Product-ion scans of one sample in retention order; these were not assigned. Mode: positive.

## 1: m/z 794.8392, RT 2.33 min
strong (>30%): 794.839
medium (5-30%): 203.090 257.941 364.403 374.985 393.236 411.824 431.829 491.956 503.810 507.894 508.197 551.695 600.902 605.755 652.789 686.763 730.881 731.383 743.866 746.451 764.792
weak (<5%): 215.079 218.959 221.099 268.988 279.919 385.845 416.008 418.024 497.031 510.861 581.870 656.802 692.339 725.853

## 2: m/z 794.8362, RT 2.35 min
strong (>30%): 794.842
medium (5-30%): 130.002 174.015 181.072 181.987 249.020 250.035 256.935 270.134 298.983 309.180 355.161 375.983 384.975 392.215 393.232 425.857 436.817 474.936 482.754 510.788 524.881 528.872 541.848 556.828 563.860 601.919 602.937 618.765 652.780 653.795 664.334 702.781 730.882 763.327 778.853

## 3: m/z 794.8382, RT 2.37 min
strong (>30%): 794.843
medium (5-30%): 145.062 183.040 185.082 216.123 217.071 247.035 253.949 294.015 298.026 300.196 309.177 315.881 355.061 357.197 375.223 378.111 391.204 393.219 422.841 441.881 449.850 467.205 491.795 501.866 528.876 544.248 560.773 560.826 652.802 686.769 725.832 730.923 731.388 755.436 765.839

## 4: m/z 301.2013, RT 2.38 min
strong (>30%): 283.174
medium (5-30%): 89.059 133.085 177.112 187.108 284.178
weak (<5%): 84.080 90.064 110.098 112.040 116.068 118.085 122.077 126.053 163.084 175.101 178.115 188.092 195.118 196.134 202.070 209.119 211.142 221.134 239.150 241.110 265.163 266.174 272.194 282.142 283.040 284.110 285.176

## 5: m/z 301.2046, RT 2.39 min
strong (>30%): 89.059 283.174
medium (5-30%): 133.086 177.111 187.107 284.178
weak (<5%): 86.095 90.063 107.070 116.069 134.087 158.117 173.089 178.113 188.103 195.122 211.143 221.138 229.155 239.151 240.162 284.121 285.187

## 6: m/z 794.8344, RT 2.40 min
strong (>30%): 652.782 794.841
medium (5-30%): 85.028 147.059 153.091 166.867 171.092 215.090 279.105 279.934 283.997 285.101 343.910 385.857 391.056 396.149 399.831 402.985 410.080 422.845 469.169 503.811 526.912 528.876 528.926 619.863 620.870 627.812 633.939 653.797 664.346 716.987 730.876 731.379 732.408 786.857

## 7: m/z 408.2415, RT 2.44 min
strong (>30%): 230.138 323.195 371.217 389.227
medium (5-30%): 86.096 128.105 164.106 168.102 194.115 196.133 200.128 210.113 212.128 213.131 231.143 245.183 258.135 277.190 324.200 353.205 372.220 390.230 408.242
weak (<5%): 86.058 132.098 156.062 178.123 182.121 197.136 211.115 240.124 246.184 276.141 325.210 354.210 373.227

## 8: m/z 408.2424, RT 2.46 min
strong (>30%): 230.138 323.197 371.217 389.229
medium (5-30%): 86.096 164.106 196.132 212.128 245.185 324.199 353.207 372.220 390.231 408.242
weak (<5%): 128.106 144.067 156.064 161.069 165.111 168.102 170.115 182.117 194.118 200.124 210.112 213.132 231.141 240.123 246.187 248.149 258.129 277.191 325.206 354.207 373.220 391.230

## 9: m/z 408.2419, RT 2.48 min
strong (>30%): 230.139 323.196 371.218 389.228
medium (5-30%): 86.096 164.107 196.133 212.128 245.185 324.200 353.208 372.220 390.233 408.240
weak (<5%): 128.106 132.102 138.056 168.102 170.117 194.118 195.121 197.136 210.112 213.131 214.140 229.168 231.143 246.188 248.151 258.135 277.192 325.214 335.197 354.212 373.224 391.238

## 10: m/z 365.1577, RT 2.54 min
strong (>30%): 363.162 365.157
medium (5-30%): 116.069
weak (<5%): 86.094 99.043 120.083 126.012 143.085 145.096 161.029 169.124 175.087 183.047 188.148 192.025 199.163 207.022 211.110 221.105 221.127 236.077 240.073 240.123 242.117 246.097 249.124 251.147 281.180 281.269 297.172 301.159 327.205 337.203 345.197 347.178 363.250

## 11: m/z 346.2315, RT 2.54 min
strong (>30%): 89.060 133.085 327.201
medium (5-30%): 177.112 328.204
weak (<5%): 90.062 107.070 116.070 134.086 178.116 195.119 221.137 223.147 239.148 283.175 284.175 329.203 344.192 344.225

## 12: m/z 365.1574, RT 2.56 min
strong (>30%): 363.162
medium (5-30%): 305.155 365.160
weak (<5%): 306.161

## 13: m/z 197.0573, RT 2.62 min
strong (>30%): 197.055
medium (5-30%): 113.036 139.074 146.039 168.056 174.119
weak (<5%): 79.054 151.044 163.031 176.011 186.938

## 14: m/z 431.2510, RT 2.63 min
strong (>30%): 431.250
medium (5-30%): 128.074 129.102 130.084 133.072 155.081 158.124 167.116 189.088 198.116 228.133 252.091 254.149 265.095 268.938 269.156 270.136 272.162 273.800 288.155 316.132 392.233 409.666 412.172 417.184 429.157 429.229
weak (<5%): 99.078 110.070 143.115 183.149 197.027 245.040 255.117 263.057 396.226

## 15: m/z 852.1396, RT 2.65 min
strong (>30%): 231.113 622.030
medium (5-30%): 133.063 155.083 158.099 166.073 168.083 185.083 190.077 214.087 229.139 230.993 231.077 232.113 279.145 305.060 334.184 383.151 414.239 415.190 423.182 426.187 430.947 437.208 441.196 452.960 457.187 529.234 557.732 566.210 621.131 623.024 692.297 696.257 699.179 850.277

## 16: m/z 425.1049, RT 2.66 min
strong (>30%): 126.011 425.107
medium (5-30%): 125.015 137.092 156.020 171.024 197.073 199.007 199.057 203.088 213.118 225.070 232.037 240.080 264.123 265.028 265.124 327.947 341.144 391.191 407.191 423.009 423.168 423.236
weak (<5%): 111.118 132.076 143.027 174.096 195.117 242.975 245.970 246.106 275.153 303.191 340.121 416.156

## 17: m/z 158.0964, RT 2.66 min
strong (>30%): 158.095
medium (5-30%): 115.963 117.055 125.005 130.069 131.051 134.115 136.951 143.070 144.079 149.063
weak (<5%): 77.005 142.067

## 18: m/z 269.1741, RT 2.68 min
strong (>30%): 269.176
medium (5-30%): 84.046 109.100 112.116 119.089 122.104 127.025 133.097 136.062 145.006 149.096 159.006 159.120 177.169 179.107 189.134 191.142 193.117 200.118 207.067 233.117 233.155 248.133 251.159 252.172
weak (<5%): 84.080 117.069 124.077 131.083 134.104 154.066 156.018 162.961 195.134 211.106 241.932

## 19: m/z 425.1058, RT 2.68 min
strong (>30%): 425.104
medium (5-30%): 125.004 126.011 143.027 171.021 197.077 240.078 240.982 264.119 389.175 423.000
weak (<5%): 123.002 127.012 140.020 144.078 174.968 184.088 185.093 188.995 198.078 198.099 199.003 199.058 201.010 212.071 213.130 223.025 225.070 246.117 307.033 308.130 341.152 363.103 407.179 409.171 423.157

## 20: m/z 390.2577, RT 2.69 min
strong (>30%): 89.059 133.086 371.228
medium (5-30%): 177.112 372.230 388.255
weak (<5%): 87.042 90.063 107.070 131.069 134.089 178.114 221.140 222.141 239.151 265.165 283.176 309.194 327.202 373.230

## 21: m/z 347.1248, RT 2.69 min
strong (>30%): 186.148 188.128 301.116 347.125
medium (5-30%): 81.031 84.079 133.091 134.061 146.014 156.099 163.013 166.048 168.088 169.074 171.123 198.072 199.090 203.048 208.064 216.088 218.052 222.088 226.085 229.134 235.112 241.096 241.114 254.080 269.061 284.098 286.110 287.105 292.304 311.106 318.134 331.136

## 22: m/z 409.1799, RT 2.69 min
strong (>30%): 407.189
medium (5-30%): 323.197 349.184 371.218 409.185
weak (<5%): 86.096 164.105 212.128 230.139 245.186 324.199 350.183 353.211 372.218 389.225 390.227 407.240

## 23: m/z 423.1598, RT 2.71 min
strong (>30%): 421.168
medium (5-30%): 363.161 421.000 423.159
weak (<5%): 120.079 132.102 177.047 182.083 197.089 208.097 213.131 221.021 225.065 227.142 240.983 254.096 264.120 277.100 297.102 305.152 319.137 341.149 364.167 375.168 377.176 389.172 405.193 421.103 421.269

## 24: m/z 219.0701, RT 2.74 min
strong (>30%): 219.068
medium (5-30%): 126.046 139.052 155.046 159.033 161.065 168.057 190.067
weak (<5%): 95.021 108.046 117.058 133.014 135.052 135.121 143.971 149.068 149.086 149.134 162.050 163.067 171.979 173.134 175.074 177.986 181.066 189.113 190.046 191.071 194.971 196.061 196.106 201.108 207.051 212.984 216.043

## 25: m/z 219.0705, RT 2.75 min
strong (>30%): 190.072 219.071
medium (5-30%): 110.014 110.073 115.008 139.053 146.041 152.057 155.045 162.999 168.055 181.053 190.025 212.063 215.034
weak (<5%): 126.045 132.057 142.102 164.033 178.076 217.095

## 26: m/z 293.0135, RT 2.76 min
strong (>30%): 293.013
medium (5-30%): 109.063 110.068 112.073 116.068 120.082 121.101 126.010 129.105 137.105 155.054 158.016 159.035 160.118 163.104 168.072 172.133 178.076 187.110 191.783 193.136 225.054 227.104 228.124 229.037 229.128 231.066 235.122 237.148 238.295 248.119 252.064 274.143 275.139 284.108 291.141

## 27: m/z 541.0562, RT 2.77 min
strong (>30%): 156.011 271.030
medium (5-30%): 157.013 272.036
weak (<5%): 85.028 92.047 102.100 108.047 129.069 130.998 134.072 138.092 157.999 194.110 199.047 212.086 213.043 223.244 234.114 250.093 251.107 252.065 267.144 268.089 272.229 273.027 274.032 274.922 303.148 381.175 419.172 456.167 509.013 522.190 526.292 539.259

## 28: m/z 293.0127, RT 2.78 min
strong (>30%): 293.014
medium (5-30%): 81.070 84.081 128.003 136.076 137.047 145.053 148.055 148.082 148.114 149.077 149.109 161.045 166.064 169.066 177.072 178.133 182.052 186.073 194.028 198.106 201.081 209.115 210.024 213.119 244.188 251.078 253.175 254.145 260.109 261.149 265.121 275.140 286.123 291.030 291.112

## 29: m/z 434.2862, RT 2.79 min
strong (>30%): 89.060 133.086 415.254
medium (5-30%): 177.112 221.137 416.258 432.280
weak (<5%): 87.044 90.062 134.089 178.115 265.163 283.176 309.190 314.109 327.200 371.227 417.259 434.292

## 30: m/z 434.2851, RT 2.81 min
strong (>30%): 133.085 415.253 432.280
medium (5-30%): 89.059 177.112 221.137 416.257 417.259
weak (<5%): 87.043 90.062 131.069 134.088 178.113 239.149 265.163 283.173 309.190 327.201 371.228 397.243 434.282

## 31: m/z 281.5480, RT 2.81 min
strong (>30%): 125.004 155.039 189.026 195.031
medium (5-30%): 83.081 86.095 94.064 121.081 122.068 126.012 129.071 130.061 136.928 138.011 142.979 153.018 156.020 157.025 160.055 182.030 191.033 193.048 198.030 203.118 204.117 208.027 208.119 213.039 217.096 223.971 224.061 232.040 234.155 242.060 243.061 273.075

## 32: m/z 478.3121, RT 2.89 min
strong (>30%): 89.059 133.085 459.280 476.306
medium (5-30%): 177.112 221.139 460.283
weak (<5%): 87.044 90.061 131.070 134.088 175.094 178.116 230.137 239.149 265.163 283.176 309.190 327.201 353.219 371.228 396.192 415.251 426.207 441.269 444.218 461.286 462.226 478.315

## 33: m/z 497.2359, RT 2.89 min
strong (>30%): 497.235
weak (<5%): 86.097 98.974 125.061 126.016 127.087 141.985 146.028 180.103 181.058 212.129 214.124 242.114 253.135 254.116 277.102 282.125 303.172 313.156 329.068 332.237 372.711 373.179 378.069 385.128 393.258 449.684 451.078 476.189 477.197 481.247 494.202 494.252 495.194 495.247 495.282

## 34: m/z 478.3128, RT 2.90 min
strong (>30%): 89.059 133.086 459.280 476.307
medium (5-30%): 177.112 221.137 444.215 460.284
weak (<5%): 87.044 90.062 107.070 134.088 164.108 175.095 178.114 230.138 239.147 265.165 283.173 309.192 353.217 371.227 396.193 415.254 461.285 462.222 478.308

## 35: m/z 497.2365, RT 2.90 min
strong (>30%): 495.241 497.237
medium (5-30%): 437.232 438.239
weak (<5%): 191.141 194.113 358.156 494.188 495.165

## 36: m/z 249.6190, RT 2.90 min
strong (>30%): 205.094 207.052 227.103
medium (5-30%): 89.057 92.104 105.012 132.080 135.114 141.033 145.012 152.056 153.039 161.061 164.037 181.039 183.034 183.076 188.069 189.040 189.067 191.080 196.082 202.097 207.112 210.071 212.130 215.026 218.102 220.009 225.135 226.153 228.110 233.067 233.104 234.078

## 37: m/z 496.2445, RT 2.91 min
strong (>30%): 437.236 496.245
medium (5-30%): 438.244

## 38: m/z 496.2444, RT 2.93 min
strong (>30%): 437.236 496.245
medium (5-30%): 438.236
weak (<5%): 494.187

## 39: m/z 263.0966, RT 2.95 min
strong (>30%): 225.091 263.096
medium (5-30%): 103.036 119.949 126.044 137.013 139.862 146.043 149.129 152.061 156.078 159.061 161.053 162.063 163.028 168.053 177.066 181.061 182.067 183.078 191.066 192.040 201.052 202.015 203.075 205.017 205.094 212.084 234.066 234.090 240.090 251.082
weak (<5%): 161.090 190.047 253.105 259.185

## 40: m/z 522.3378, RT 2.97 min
strong (>30%): 89.059 133.086 503.306 520.332
medium (5-30%): 134.088 177.112 221.138 504.309 522.338
weak (<5%): 87.043 90.063 131.071 175.097 178.116 222.142 265.164 283.174 309.189 327.201 353.215 371.224 397.243 415.252 459.280 503.223 505.312

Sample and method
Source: Homo sapiens
Acquired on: maXis
Study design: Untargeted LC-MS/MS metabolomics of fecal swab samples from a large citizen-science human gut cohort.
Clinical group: unhealthy (not otherwise specified)
Extract: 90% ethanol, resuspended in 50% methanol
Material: feces
Study: AmericanGut3K dataset
Repository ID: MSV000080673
